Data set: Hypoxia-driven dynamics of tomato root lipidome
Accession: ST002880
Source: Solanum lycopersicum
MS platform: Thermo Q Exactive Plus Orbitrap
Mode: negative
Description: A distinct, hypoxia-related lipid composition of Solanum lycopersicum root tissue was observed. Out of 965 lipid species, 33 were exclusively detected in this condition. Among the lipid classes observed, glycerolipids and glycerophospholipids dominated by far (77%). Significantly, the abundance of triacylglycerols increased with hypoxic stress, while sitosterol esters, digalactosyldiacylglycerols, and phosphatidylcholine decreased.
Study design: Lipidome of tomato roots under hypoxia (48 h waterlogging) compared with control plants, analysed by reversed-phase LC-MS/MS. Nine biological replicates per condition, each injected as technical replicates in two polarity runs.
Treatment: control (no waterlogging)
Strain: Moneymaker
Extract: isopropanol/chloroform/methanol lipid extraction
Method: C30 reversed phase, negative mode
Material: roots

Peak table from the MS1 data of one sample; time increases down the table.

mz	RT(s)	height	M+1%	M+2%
158.911	967	1.1e5	-	-
116.931	967	1.0e5	-	-
116.887	967	7.8e4	-	-
792.576	969	2.3e5	55	17
112.946	969	1.5e5	-	-
115.879	969	1.3e5	-	-
807.550	969	1.0e5	56	-
112.980	970	1.8e5	-	-
625.441	970	1.6e5	43	-
754.539	970	9.6e4	59	-
629.500	973	1.3e5	42	-
742.540	975	4.8e5	51	13
239.060	977	3.0e5	-	-
165.040	977	2.4e5	-	-
313.079	977	1.4e5	-	-
223.028	977	1.1e5	-	-
856.608	980	3.2e5	57	20
871.619	980	1.1e5	51	-
581.527	981	1.4e5	36	-
584.526	981	8.0e4	47	-
521.437	983	6.0e5	40	9
813.574	983	4.1e5	44	14
989.642	983	2.4e5	78	24
807.515	984	1.3e5	57	-
146.922	986	3.5e5	6	-
853.520	986	8.6e4	56	-
719.514	988	6.2e5	41	11
599.425	989	6.4e5	40	8
113.023	989	2.1e5	-	-
645.431	989	1.3e5	38	-
593.494	991	1.9e5	49	-
977.642	991	8.6e4	59	-
115.879	994	1.4e5	-	-
158.910	994	1.2e5	-	-
343.853	994	9.4e4	-	-
705.512	994	8.8e4	52	-
242.906	994	8.1e4	-	-
307.904	994	8.1e4	-	-
342.855	996	2.4e5	-	-
134.921	996	2.4e5	-	-
115.915	996	1.7e5	-	-
158.967	996	1.5e5	-	-
144.916	996	9.4e4	-	-
339.038	996	8.2e4	-	-
116.887	996	8.1e4	-	-
100.925	997	6.1e5	-	-
341.857	997	2.3e5	-	-
198.864	997	1.7e5	-	-
783.535	997	1.0e5	-	-
130.928	999	3.6e5	-	-
340.860	999	1.1e5	-	-
118.923	1000	8.0e5	-	-
114.933	1000	6.6e5	-	-
158.968	1000	1.6e5	-	-
200.851	1000	1.1e5	-	-
226.978	1002	2.4e5	-	-
749.534	1002	2.3e5	57	-
844.608	1002	1.9e5	66	-
101.940	1004	1.3e5	-	-
115.961	1004	1.3e5	-	-
158.983	1004	1.2e5	-	-
159.041	1004	1.1e5	-	-
440.055	1004	8.2e4	-	-
667.488	1007	1.1e5	-	-
112.981	1008	1.8e5	-	-
112.998	1008	9.2e4	-	-
956.676	1012	2.4e5	52	25
644.181	1013	1.2e5	36	-
768.555	1015	5.3e5	47	12
930.660	1015	8.3e4	66	-
112.945	1016	1.6e5	-	-
485.042	1018	1.3e5	36	-
597.189	1018	1.2e5	-	-
146.938	1018	9.3e4	-	-
100.925	1020	5.0e5	-	-
783.536	1020	1.6e5	64	-
115.915	1020	1.5e5	-	-
521.341	1020	1.1e5	-	-
116.886	1020	9.0e4	-	-
439.052	1021	3.4e5	-	-
730.540	1023	5.3e5	45	13
130.928	1023	4.0e5	-	-
513.388	1023	3.6e5	32	-
703.452	1023	1.6e5	45	-
112.946	1023	1.4e5	-	-
160.934	1024	1.0e5	-	-
629.127	1024	8.8e4	-	-
749.458	1024	8.1e4	-	-
987.627	1026	2.2e5	62	31
844.608	1028	2.3e5	60	-
130.928	1031	3.5e5	-	-
641.494	1031	1.8e5	59	-
112.980	1032	1.8e5	-	-
118.931	1032	1.5e5	-	-
832.608	1034	4.0e5	49	15
856.607	1034	2.1e5	52	-
756.555	1034	1.4e5	41	-
801.574	1036	1.7e5	50	-
613.441	1037	2.4e5	41	-
417.876	1037	9.5e4	44	-
794.571	1037	9.2e4	51	-
189.920	1039	5.3e5	-	-
899.662	1039	1.0e5	60	-
100.925	1040	5.6e5	-	-
112.980	1040	1.8e5	-	-
144.916	1042	9.8e4	-	-
814.561	1044	1.7e5	55	-
158.911	1044	1.0e5	-	-
114.933	1045	7.5e5	-	-
115.959	1045	1.5e5	16	-
159.039	1045	1.3e5	-	-
116.968	1045	9.0e4	-	-
144.928	1045	8.1e4	-	-
579.478	1047	9.1e4	-	-
789.489	1048	2.9e5	57	22
501.395	1048	2.0e5	-	-
112.946	1048	1.6e5	-	-
827.590	1048	8.0e4	47	-
158.968	1050	1.4e5	-	-
158.909	1050	1.3e5	-	-
502.399	1050	1.1e5	-	-
130.928	1052	4.0e5	-	-
625.499	1052	1.4e5	58	-
303.899	1053	3.0e5	-	-
117.924	1053	2.3e5	-	-
134.921	1055	2.5e5	-	-
112.945	1055	1.6e5	-	-
116.886	1055	9.1e4	-	-
199.850	1058	3.6e5	-	-
304.899	1058	9.0e4	-	-
158.981	1060	1.4e5	-	-
115.961	1060	1.3e5	-	-
798.565	1060	1.0e5	53	-
144.928	1060	9.2e4	-	-
471.385	1063	7.8e5	31	5
100.925	1063	6.0e5	-	-
756.555	1063	2.9e5	58	15
115.915	1063	1.8e5	-	-
115.879	1064	1.5e5	-	-
613.441	1066	2.1e5	51	-
768.555	1069	6.9e5	46	14
158.982	1069	1.5e5	-	-
223.028	1069	1.0e5	-	-
744.555	1069	9.5e4	41	-
114.933	1071	7.7e5	-	-
239.060	1071	2.2e5	-	-
313.079	1071	1.5e5	-	-
165.040	1071	1.5e5	-	-
112.945	1072	1.7e5	-	-
144.928	1072	8.8e4	-	-
827.591	1074	1.6e5	62	-
112.980	1076	1.9e5	-	-
115.959	1076	1.5e5	-	-
159.039	1076	1.4e5	-	-
145.930	1077	4.8e5	-	-
112.981	1077	1.8e5	-	-
832.608	1079	3.9e5	48	14
116.887	1080	7.9e4	-	-
144.916	1082	8.6e4	-	-
756.555	1084	1.1e5	43	-
654.568	1084	1.0e5	-	-
112.981	1085	1.3e5	-	-
159.982	1085	8.3e4	-	-
101.932	1087	8.1e5	-	-
115.916	1087	1.7e5	-	-
158.908	1087	9.3e4	-	-
159.978	1088	8.5e5	-	-
114.933	1088	7.8e5	-	-
100.925	1088	6.1e5	-	-
130.928	1088	4.0e5	-	-
115.941	1088	1.2e5	-	-
160.978	1090	3.0e5	-	-
256.906	1090	2.9e5	-	-
862.653	1090	1.5e5	29	-
116.924	1090	1.3e5	-	-
168.835	1090	1.3e5	-	-
201.858	1092	3.3e5	-	-
135.894	1092	2.0e5	-	-
681.512	1092	1.6e5	51	-
170.832	1092	1.6e5	-	-
975.627	1092	1.2e5	59	-
637.505	1092	9.7e4	-	-
202.857	1092	9.7e4	-	-
751.482	1092	8.2e4	51	-
259.901	1093	6.0e5	10	-
260.899	1093	1.8e5	-	-
158.967	1093	1.6e5	-	-
104.172	1093	9.2e4	-	-
248.849	1093	8.9e4	-	-
118.935	1095	2.5e5	-	-
809.530	1095	2.4e5	51	19
855.535	1095	1.5e5	47	-
144.928	1095	8.6e4	-	-
160.973	1096	7.8e5	-	-
117.918	1096	7.7e5	-	-
130.928	1096	4.5e5	-	-
134.921	1096	2.6e5	-	-
974.624	1096	2.0e5	-	-
160.990	1096	1.8e5	-	-
116.886	1096	1.0e5	-	-
